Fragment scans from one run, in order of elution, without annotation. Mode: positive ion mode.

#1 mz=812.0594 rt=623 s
[87.0449, 100.00]; [117.0872, 24.46]; [175.1321, 25.54]; [203.1280, 35.91]; [216.9241, 26.86]

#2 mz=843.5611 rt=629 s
[87.0441, 11.51]; [99.0798, 2.87]; [200.1228, 7.99]; [203.1258, 7.60]; [821.5006, 2.72]; [841.0908, 4.05]; [841.5720, 2.72]; [843.5575, 100.00]

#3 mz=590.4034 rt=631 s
[409.2591, 4.19]; [587.5511, 100.00]; [588.5527, 45.19]; [590.4016, 59.13]

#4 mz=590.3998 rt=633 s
[90.9777, 4.41]; [226.9513, 5.24]; [587.5491, 100.00]; [588.3954, 4.16]; [588.5531, 44.95]; [590.4033, 52.73]

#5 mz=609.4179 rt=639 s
[158.9661, 7.49]; [175.1326, 5.88]; [351.2130, 4.81]; [362.8247, 6.95]; [467.3190, 5.47]; [609.4132, 100.00]

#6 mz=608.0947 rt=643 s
[175.1318, 100.00]; [200.9503, 60.94]; [240.9158, 46.14]; [313.2046, 61.52]; [371.2392, 49.12]; [380.2418, 73.39]; [389.2430, 77.54]; [409.2656, 55.62]; [438.2894, 94.09]; [438.7971, 53.27]; [447.2980, 94.68]; [467.3113, 71.00]; [468.8099, 49.12]; [496.3326, 69.24]; [505.3318, 81.64]; [506.3371, 59.77]; [563.3687, 60.35]; [605.4100, 51.46]

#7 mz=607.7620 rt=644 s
[158.9657, 35.52]; [175.1338, 46.73]; [331.2065, 48.12]; [380.7518, 38.79]; [409.2626, 55.62]; [438.2900, 50.93]; [447.2907, 100.00]; [467.3081, 52.78]; [496.3312, 65.87]; [503.3106, 42.99]; [505.3252, 46.73]; [563.3812, 59.81]; [604.4075, 55.62]; [605.4240, 65.87]

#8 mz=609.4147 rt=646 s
[117.0917, 3.34]; [157.1185, 2.17]; [158.9653, 3.08]; [186.1282, 1.77]; [226.9480, 1.70]; [313.1987, 2.24]; [371.2442, 2.02]; [380.2488, 2.48]; [389.2522, 5.23]; [409.2689, 2.78]; [409.7709, 1.68]; [429.2791, 1.85]; [438.7934, 2.28]; [447.2924, 6.01]; [505.3350, 4.99]; [554.3839, 1.70]; [563.3757, 3.77]; [609.4146, 100.00]

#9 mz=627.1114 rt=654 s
[158.9637, 89.26]; [216.9218, 54.49]; [218.9232, 21.75]; [226.9512, 100.00]; [233.1734, 20.63]; [389.2463, 31.62]; [438.2823, 31.62]; [447.2940, 19.73]; [467.3128, 17.71]; [563.3801, 34.74]; [624.0373, 24.44]; [625.4150, 26.00]

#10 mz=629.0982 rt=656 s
[90.9786, 3.56]; [117.0920, 5.90]; [158.9645, 3.31]; [175.1333, 4.20]; [216.9212, 2.88]; [226.9534, 4.80]; [313.1982, 2.69]; [380.2558, 2.94]; [389.2492, 6.55]; [409.2668, 3.21]; [409.7672, 2.48]; [438.2926, 2.80]; [438.7888, 2.91]; [447.2904, 4.53]; [448.2892, 2.53]; [467.3138, 3.45]; [621.4323, 6.66]; [629.0968, 100.00]

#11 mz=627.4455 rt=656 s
[90.9780, 23.74]; [158.9646, 50.63]; [175.1327, 31.18]; [186.1249, 24.12]; [216.9244, 29.49]; [226.9506, 100.00]; [313.1998, 34.33]; [371.2363, 20.59]; [389.2509, 38.04]; [409.2697, 30.25]; [438.2924, 26.54]; [447.2894, 38.21]; [448.3026, 25.61]; [467.3108, 24.67]; [505.3432, 38.60]; [563.3689, 30.62]; [612.9025, 19.30]; [621.4216, 47.88]

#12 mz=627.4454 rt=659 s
[158.9647, 54.74]; [175.1323, 47.12]; [216.9228, 90.77]; [226.9492, 100.00]; [389.2478, 59.62]; [409.2707, 27.88]; [409.7747, 30.93]; [438.2896, 66.60]; [447.2917, 90.77]; [448.2970, 29.30]; [467.3111, 30.93]; [496.3354, 33.81]; [496.8371, 26.03]; [505.3386, 69.04]; [525.3541, 31.57]; [554.3684, 26.44]; [563.3749, 74.80]; [621.4148, 75.39]

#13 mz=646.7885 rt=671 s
[81.0326, 43.31]; [90.9773, 36.11]; [107.9657, 35.74]; [117.0913, 44.78]; [175.1309, 45.12]; [215.1428, 37.92]; [216.9221, 72.56]; [226.9505, 47.66]; [380.2481, 41.87]; [387.2361, 36.45]; [389.2503, 100.00]; [438.2859, 52.34]; [447.2922, 76.17]; [467.3168, 52.34]; [496.8306, 44.41]; [505.3349, 76.51]; [563.3743, 50.20]; [621.4146, 43.68]

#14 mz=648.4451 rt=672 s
[117.0917, 3.84]; [158.9640, 4.46]; [226.9499, 5.88]; [331.2060, 2.88]; [351.2230, 3.20]; [380.2480, 3.83]; [389.2490, 3.97]; [409.2685, 6.67]; [409.7679, 3.76]; [438.2903, 5.23]; [438.7930, 4.19]; [447.2928, 4.21]; [467.3110, 5.60]; [505.3319, 5.46]; [554.3734, 3.21]; [563.3769, 3.35]; [621.4210, 7.62]; [648.4424, 100.00]

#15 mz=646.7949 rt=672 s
[117.0932, 47.66]; [158.9616, 61.77]; [175.1340, 55.81]; [226.9490, 68.36]; [313.1998, 44.19]; [351.2231, 32.91]; [380.2489, 42.63]; [389.2459, 61.77]; [409.2685, 88.38]; [438.2945, 61.43]; [438.7948, 51.71]; [447.2916, 94.34]; [467.3046, 56.45]; [496.3295, 44.51]; [496.8323, 44.82]; [505.3312, 71.78]; [563.3777, 100.00]; [621.4243, 84.03]

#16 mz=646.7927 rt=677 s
[117.0911, 23.45]; [157.1047, 25.88]; [175.1362, 31.01]; [226.9508, 29.66]; [313.2014, 30.57]; [371.2465, 25.66]; [380.2465, 44.12]; [389.2491, 52.98]; [409.2701, 45.68]; [438.2909, 36.77]; [447.2930, 100.00]; [467.3137, 38.77]; [496.3340, 24.22]; [505.3383, 73.78]; [506.3421, 25.34]; [563.3782, 43.99]; [621.4197, 44.34]; [622.4250, 23.11]

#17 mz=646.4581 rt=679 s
[117.0916, 44.46]; [186.1247, 28.32]; [226.9536, 53.47]; [313.2036, 32.59]; [322.2046, 31.81]; [331.2036, 34.64]; [380.2462, 57.76]; [389.2497, 88.92]; [409.2679, 100.00]; [438.2887, 60.30]; [447.2912, 90.97]; [467.3063, 37.18]; [496.3306, 62.65]; [505.3330, 81.35]; [525.8480, 29.91]; [554.3698, 30.37]; [563.3762, 49.37]; [621.4182, 63.92]

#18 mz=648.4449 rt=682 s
[117.0917, 3.52]; [158.9661, 3.06]; [226.9520, 3.67]; [331.2110, 2.46]; [371.2392, 2.83]; [380.2463, 5.04]; [389.2567, 4.29]; [438.2885, 3.59]; [438.7886, 2.17]; [447.2923, 5.34]; [467.3080, 3.27]; [496.3330, 2.72]; [496.8322, 2.09]; [505.3339, 4.57]; [563.3790, 4.30]; [621.4184, 4.70]; [646.4286, 2.74]; [648.4440, 100.00]

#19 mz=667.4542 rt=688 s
[87.0459, 3.44]; [90.9768, 4.78]; [117.0907, 4.40]; [158.9648, 8.08]; [226.9516, 13.44]; [351.2225, 2.81]; [380.2497, 2.90]; [389.2516, 5.74]; [409.2660, 3.46]; [438.2871, 4.84]; [447.2981, 4.24]; [496.3350, 3.88]; [505.3333, 5.63]; [563.3764, 4.20]; [621.4210, 3.91]; [622.4081, 2.90]; [648.1052, 3.68]; [667.4565, 100.00]

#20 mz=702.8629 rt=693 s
[90.9774, 8.15]; [158.9639, 26.44]; [226.9502, 100.00]; [227.9543, 7.34]; [294.9417, 7.45]; [362.9250, 13.09]; [430.9163, 6.08]

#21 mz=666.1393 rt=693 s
[117.0913, 38.79]; [158.9639, 67.38]; [175.1325, 48.56]; [186.1242, 39.60]; [226.9514, 100.00]; [380.2445, 39.72]; [389.2506, 68.75]; [409.2680, 31.23]; [409.7673, 31.57]; [438.2913, 49.61]; [447.2915, 62.70]; [467.3095, 52.59]; [496.3315, 30.66]; [496.8303, 45.24]; [505.3389, 60.16]; [525.3491, 29.27]; [563.3776, 45.12]; [621.4176, 59.72]

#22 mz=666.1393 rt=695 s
[117.0914, 43.60]; [158.9628, 42.19]; [175.1324, 31.98]; [226.9512, 100.00]; [313.1974, 30.66]; [351.2241, 26.03]; [380.2473, 45.70]; [389.2510, 51.86]; [409.2681, 51.56]; [438.2907, 49.66]; [438.7893, 39.16]; [447.2903, 76.37]; [467.3103, 36.84]; [496.3297, 52.88]; [505.3351, 52.49]; [525.3558, 28.56]; [563.3763, 48.54]; [621.4207, 54.59]

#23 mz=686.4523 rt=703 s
[87.0446, 11.13]; [90.9772, 8.49]; [158.9627, 12.12]; [175.1344, 6.83]; [226.9514, 7.26]; [380.2415, 5.47]; [409.2715, 6.34]; [447.2864, 6.09]; [496.3368, 5.11]; [667.3975, 5.41]; [667.4586, 30.82]; [667.7862, 29.35]; [668.1252, 20.73]; [668.4571, 7.69]; [671.1260, 5.23]; [683.4456, 9.47]; [683.9600, 7.51]; [686.4557, 100.00]

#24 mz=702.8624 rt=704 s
[158.9638, 28.10]; [162.9978, 4.18]; [226.9509, 100.00]; [294.9373, 5.67]; [362.9262, 14.61]; [699.4594, 8.80]

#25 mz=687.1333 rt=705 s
[117.0922, 5.19]; [158.9636, 3.47]; [226.9515, 7.22]; [380.2452, 5.78]; [409.2661, 9.08]; [438.2931, 6.40]; [447.2885, 5.02]; [467.3108, 7.29]; [487.3355, 3.78]; [496.3324, 5.16]; [621.4174, 6.36]; [667.4542, 16.13]; [667.7925, 12.66]; [668.1219, 5.33]; [668.4703, 6.78]; [679.4686, 7.87]; [685.4348, 7.15]; [687.1386, 100.00]

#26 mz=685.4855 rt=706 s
[87.0453, 76.84]; [157.1043, 48.46]; [158.9657, 55.89]; [226.9522, 97.38]; [243.9415, 46.70]; [380.2405, 55.89]; [438.2887, 81.62]; [447.2894, 63.75]; [467.3002, 44.96]; [467.8050, 46.70]; [496.3279, 56.32]; [496.8322, 45.39]; [505.3341, 56.74]; [563.3725, 69.83]; [621.4225, 64.20]; [667.4585, 100.00]; [679.4554, 59.82]; [683.9504, 57.63]

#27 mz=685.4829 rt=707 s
[87.0454, 100.00]; [117.0926, 69.87]; [158.9620, 96.14]; [226.9521, 79.54]; [351.2231, 82.62]; [380.2445, 54.83]; [389.2428, 75.68]; [409.2668, 98.05]; [409.7747, 48.66]; [438.2899, 91.89]; [438.7919, 51.37]; [447.2924, 73.73]; [505.3324, 81.10]; [563.3704, 50.98]; [621.4127, 88.04]; [667.4558, 53.66]; [667.7905, 59.47]; [679.4646, 60.25]

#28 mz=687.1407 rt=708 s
[87.0452, 3.20]; [117.0917, 2.83]; [226.9540, 3.49]; [380.2460, 3.59]; [389.2495, 5.65]; [409.2676, 7.03]; [438.2828, 4.28]; [447.2914, 4.23]; [467.3138, 8.01]; [505.3399, 4.57]; [525.3554, 3.08]; [563.3754, 3.36]; [621.4240, 3.10]; [667.4603, 5.28]; [667.7892, 6.14]; [679.4566, 4.86]; [685.4359, 3.62]; [687.1381, 100.00]

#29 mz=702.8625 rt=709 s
[90.9779, 7.34]; [158.9645, 29.44]; [175.0315, 4.04]; [226.9510, 100.00]; [294.9386, 6.51]; [298.9689, 5.01]; [362.9253, 14.72]; [430.9133, 8.09]; [699.4540, 5.27]; [699.9439, 4.44]; [701.1344, 4.17]

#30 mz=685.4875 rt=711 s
[226.9512, 55.37]; [351.2239, 46.46]; [371.2404, 38.21]; [380.2436, 49.00]; [389.2505, 59.91]; [409.2702, 58.40]; [438.2921, 71.88]; [447.2947, 78.12]; [448.2940, 41.09]; [467.3089, 100.00]; [467.8095, 45.29]; [496.3328, 65.67]; [496.8334, 39.72]; [505.3320, 85.35]; [563.3739, 51.86]; [621.4216, 82.67]; [679.4531, 59.91]; [680.4591, 36.52]

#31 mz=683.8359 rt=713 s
[117.0914, 61.57]; [175.1333, 49.02]; [226.9496, 39.55]; [331.2083, 36.01]; [351.2254, 39.55]; [380.2432, 67.53]; [389.2506, 52.39]; [409.2684, 64.40]; [409.7685, 41.11]; [438.2883, 77.39]; [447.2932, 100.00]; [467.3067, 46.04]; [496.3240, 57.76]; [505.3310, 46.90]; [525.3489, 38.99]; [563.3775, 64.40]; [621.4169, 57.32]; [679.4619, 88.82]

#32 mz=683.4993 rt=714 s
[158.9638, 41.14]; [175.1325, 52.05]; [371.2375, 42.07]; [380.2460, 53.42]; [389.2517, 55.52]; [409.2677, 49.80]; [438.2877, 74.32]; [438.7919, 47.41]; [447.2939, 100.00]; [467.3091, 68.55]; [467.8138, 39.67]; [496.3279, 77.78]; [505.3349, 68.07]; [525.3509, 58.30]; [554.3776, 53.81]; [563.3763, 41.94]; [621.4181, 54.88]; [679.4622, 71.39]

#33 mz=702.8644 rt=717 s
[90.9775, 15.30]; [158.9645, 32.59]; [226.9517, 100.00]; [294.9406, 6.67]; [362.9258, 10.75]; [430.9205, 5.57]; [699.4594, 9.69]

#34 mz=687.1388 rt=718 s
[117.0902, 4.21]; [351.2272, 2.71]; [371.2402, 2.08]; [380.2455, 3.75]; [389.2540, 3.45]; [409.2677, 3.98]; [438.2885, 4.47]; [438.7925, 2.21]; [447.2916, 3.70]; [467.3106, 4.77]; [496.3290, 4.43]; [496.8326, 2.16]; [505.3354, 3.25]; [563.3762, 3.32]; [621.4205, 3.78]; [679.4613, 3.36]; [680.4653, 2.03]; [687.1382, 100.00]

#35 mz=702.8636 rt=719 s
[90.9754, 9.45]; [158.9635, 26.51]; [203.1254, 4.73]; [226.9513, 100.00]; [227.9566, 9.19]; [228.9556, 4.95]; [298.9734, 4.29]; [362.9254, 13.96]; [699.4568, 12.45]

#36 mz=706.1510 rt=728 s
[87.0460, 7.76]; [117.0901, 6.46]; [158.9640, 9.95]; [226.9526, 43.07]; [298.9749, 3.79]; [362.9271, 4.44]; [409.2588, 4.27]; [409.7688, 4.10]; [438.2922, 5.91]; [438.7934, 4.35]; [447.2960, 4.57]; [467.3130, 6.08]; [496.3306, 6.16]; [686.7976, 5.00]; [687.1385, 10.56]; [687.4644, 5.52]; [704.4657, 4.31]; [706.1492, 100.00]

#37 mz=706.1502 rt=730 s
[90.9786, 7.84]; [117.0923, 8.66]; [158.9646, 22.47]; [216.9206, 6.14]; [226.9519, 79.73]; [227.9566, 9.36]; [294.9371, 6.49]; [362.9263, 13.39]; [389.2470, 6.55]; [409.2686, 6.55]; [447.2954, 7.78]; [496.3342, 7.90]; [505.3354, 7.13]; [686.8022, 12.40]; [687.1352, 13.33]; [687.4772, 6.73]; [704.4616, 7.49]; [706.1505, 100.00]

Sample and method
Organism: Mus musculus
MS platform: maXis
Study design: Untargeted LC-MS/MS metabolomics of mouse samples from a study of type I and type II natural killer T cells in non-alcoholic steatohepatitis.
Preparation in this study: C18 reversed-phase UHPLC, Bruker maXis Impact QTOF, positive polarity LC-MS/MS.
Method: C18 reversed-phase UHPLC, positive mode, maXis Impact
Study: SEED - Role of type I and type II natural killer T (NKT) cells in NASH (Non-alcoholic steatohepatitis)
